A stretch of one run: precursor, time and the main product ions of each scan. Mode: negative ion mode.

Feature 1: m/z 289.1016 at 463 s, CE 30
59.0126 (60), 74.9781 (54), 87.0262 (91), 129.0188 (62), 131.0155 (52), 143.0352 (55), 148.0659 (52), 155.0121 (86), 171.0923 (99), 177.9124 (62), 185.0029 (63), 225.0074 (100)

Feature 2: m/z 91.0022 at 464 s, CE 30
50.7624 (93), 66.4647 (100)

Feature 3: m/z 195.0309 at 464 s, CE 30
61.0089 (14), 89.0038 (28), 92.9278 (69), 116.9985 (15), 130.9916 (100), 148.9172 (6), 151.0390 (8), 154.9919 (9), 160.8409 (72), 165.8923 (8), 175.0000 (10), 176.9016 (6), 193.0159 (10), 195.0307 (10)

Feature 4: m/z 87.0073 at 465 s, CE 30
60.4371 (24), 65.6812 (22), 80.0658 (23), 87.0077 (100)

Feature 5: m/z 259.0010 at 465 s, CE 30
99.0437 (10), 102.9475 (40), 128.0238 (19), 129.0201 (93), 130.0156 (62), 146.9376 (85), 154.9915 (56), 174.9978 (100), 179.0114 (6), 195.0048 (22), 216.0391 (23), 217.0335 (15), 238.9964 (8), 242.0355 (7)

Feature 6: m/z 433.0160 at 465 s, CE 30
57.9743 (12), 96.9813 (11), 153.8924 (12), 172.1500 (12), 242.9524 (13), 299.0325 (100), 300.0349 (15), 313.0096 (53), 331.0179 (15), 343.0161 (14), 345.0043 (86), 376.9898 (98), 377.9906 (12), 387.0154 (23)

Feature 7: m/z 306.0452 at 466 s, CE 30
130.0156 (9), 131.0126 (15), 173.0274 (7), 174.0226 (85), 175.0197 (100), 217.0335 (6), 220.9836 (8), 244.0263 (12), 245.0237 (6), 262.0393 (17), 263.0359 (7), 287.0403 (18), 288.0338 (69), 289.0294 (18)

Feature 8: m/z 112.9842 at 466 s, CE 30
68.9944 (100), 112.9839 (6)

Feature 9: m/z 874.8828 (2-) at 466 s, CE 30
127.0497 (15), 164.0693 (18), 209.0913 (16), 226.1192 (23), 241.1312 (26), 258.0934 (83), 276.1037 (100), 452.1839 (16), 494.2425 (45), 549.1924 (29), 604.2637 (19), 714.2791 (79), 715.2761 (18), 999.4613 (32)

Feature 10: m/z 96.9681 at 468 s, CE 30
78.9576 (100), 79.9557 (5)

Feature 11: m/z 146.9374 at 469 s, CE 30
87.9240 (58), 90.9323 (14), 102.9474 (100), 103.9183 (7)

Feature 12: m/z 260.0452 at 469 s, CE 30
128.0224 (5), 129.0189 (54), 130.0157 (100), 131.0127 (26), 146.9377 (3), 154.9917 (7), 174.9980 (10), 216.0362 (9), 217.0337 (27), 218.0309 (10), 242.0354 (8), 243.0320 (11), 260.0432 (7)

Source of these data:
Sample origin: Homo sapiens
Acquired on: Agilent 6545 QTOF
Sample: genotype: control (empty vector); strain: MDA-MB-231; material: breast cancer cells; extract: 80% methanol; chromatography: Reversed phase; Agilent InfityLab Poroshell 120 SB-C18 (100 x 2.1mm, 2.7um)
Project: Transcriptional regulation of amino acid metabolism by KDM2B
